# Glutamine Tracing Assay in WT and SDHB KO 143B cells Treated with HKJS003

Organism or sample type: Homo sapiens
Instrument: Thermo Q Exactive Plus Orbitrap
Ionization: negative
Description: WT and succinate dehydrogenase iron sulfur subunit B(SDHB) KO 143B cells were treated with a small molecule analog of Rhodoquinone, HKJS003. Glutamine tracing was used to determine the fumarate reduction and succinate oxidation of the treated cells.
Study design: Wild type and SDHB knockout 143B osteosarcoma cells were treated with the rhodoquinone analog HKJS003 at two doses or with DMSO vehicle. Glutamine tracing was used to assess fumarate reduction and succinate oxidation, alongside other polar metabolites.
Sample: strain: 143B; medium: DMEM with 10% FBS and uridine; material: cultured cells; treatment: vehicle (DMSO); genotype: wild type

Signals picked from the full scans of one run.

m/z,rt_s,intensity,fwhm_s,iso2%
85.003,162,1.1e5,12,-
180.041,162,1.0e5,13,-
93.028,162,9.4e4,13,-
144.019,162,8.8e4,17,-
220.084,162,8.7e4,4,-
125.071,162,8.5e4,20,-
123.067,162,8.2e4,14,-
167.045,162,7.6e4,12,-
92.013,162,7.6e4,10,-
152.082,162,7.5e4,7,-
192.077,163,8.9e4,23,-
96.976,163,7.7e4,51,-
170.996,165,7.9e4,6,-
174.041,165,7.2e4,12,-
141.055,165,6.3e4,6,-
206.046,165,6.2e4,7,-
186.157,165,6.1e4,10,-
99.027,165,5.8e4,6,-
87.019,165,5.7e4,7,-
371.060,165,1.7e5,13,-
244.062,166,6.0e4,13,-
117.020,169,2.6e5,6,-
106.048,169,1.2e5,26,-
240.089,169,9.7e4,35,-
253.121,169,8.1e4,30,-
294.111,169,8.0e4,7,-
240.100,169,7.8e4,6,-
226.085,169,7.6e4,6,-
85.003,169,7.3e4,12,-
241.121,169,7.2e4,6,-
281.116,169,7.0e4,6,-
271.095,169,6.4e4,9,-
168.077,169,6.2e4,12,-
231.088,169,6.0e4,4,-
129.018,169,6.0e4,22,-
254.116,169,5.5e4,6,-
201.078,170,3.6e5,68,-
156.056,170,3.5e5,72,-
201.089,170,1.4e5,48,-
149.071,170,8.0e4,25,-
